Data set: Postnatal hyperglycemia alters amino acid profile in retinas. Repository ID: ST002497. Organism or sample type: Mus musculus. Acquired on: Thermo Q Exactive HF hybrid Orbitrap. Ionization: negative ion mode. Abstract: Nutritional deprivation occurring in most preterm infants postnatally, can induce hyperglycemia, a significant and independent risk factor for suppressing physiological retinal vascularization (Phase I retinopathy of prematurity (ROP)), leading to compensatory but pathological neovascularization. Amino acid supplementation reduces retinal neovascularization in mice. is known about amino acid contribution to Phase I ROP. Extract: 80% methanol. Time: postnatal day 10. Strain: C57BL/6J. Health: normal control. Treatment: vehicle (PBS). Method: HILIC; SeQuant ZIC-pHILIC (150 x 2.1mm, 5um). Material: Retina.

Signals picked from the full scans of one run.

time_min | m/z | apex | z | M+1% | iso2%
6.33 | 462.1731 | 1.8e4 | - | - | -
6.33 | 250.0362 | 1.7e4 | - | - | -
6.35 | 187.9989 | 7.7e4 | - | - | -
6.35 | 227.9917 | 2.6e4 | - | - | -
6.35 | 206.0460 | 2.1e4 | - | - | -
6.35 | 251.0781 | 2.0e4 | - | - | -
6.35 | 271.9610 | 1.7e4 | - | - | -
6.35 | 293.9640 | 1.7e4 | - | - | -
6.38 | 131.0351 | 1.1e5 | - | - | -
6.38 | 164.0567 | 7.2e4 | - | - | -
6.38 | 188.8966 | 2.8e4 | - | - | -
6.38 | 94.9965 | 1.9e4 | - | - | -
6.38 | 82.9393 | 1.8e4 | - | - | -
6.40 | 203.0317 | 3.1e4 | - | - | -
6.40 | 112.0392 | 2.5e4 | - | - | -
6.40 | 194.0241 | 2.1e4 | - | - | -
6.40 | 167.0162 | 1.9e4 | - | - | -
6.42 | 190.0170 | 1.4e5 | - | - | -
6.42 | 165.9779 | 2.5e4 | - | - | -
6.47 | 371.0082 | 3.6e4 | - | - | -
6.47 | 392.0769 | 3.0e4 | - | - | -
6.47 | 202.0724 | 2.8e4 | - | - | -
6.47 | 144.0655 | 2.5e4 | - | - | -
6.47 | 131.0531 | 2.0e4 | - | - | -
6.49 | 305.0364 | 1.4e5 | 1 | 9 | -
6.49 | 231.0439 | 6.6e4 | 1 | 12 | -
6.49 | 432.0692 | 3.2e4 | - | - | -
6.49 | 204.0327 | 2.3e4 | - | - | -
6.52 | 434.0871 | 5.8e4 | - | - | -
6.52 | 163.0390 | 2.4e4 | - | - | -
6.54 | 135.0440 | 4.4e4 | - | - | -
6.54 | 460.1572 | 2.3e4 | - | - | -
6.54 | 185.0557 | 2.2e4 | - | - | -
6.57 | 131.0351 | 1.3e5 | - | - | -
6.57 | 531.0958 | 6.7e4 | 1 | 20 | -
6.57 | 190.0709 | 5.2e4 | - | - | -
6.57 | 153.0216 | 3.1e4 | - | - | -
6.57 | 423.0908 | 2.3e4 | - | - | -
6.59 | 515.1089 | 6.9e4 | - | - | -
6.59 | 475.1138 | 4.6e4 | - | - | -
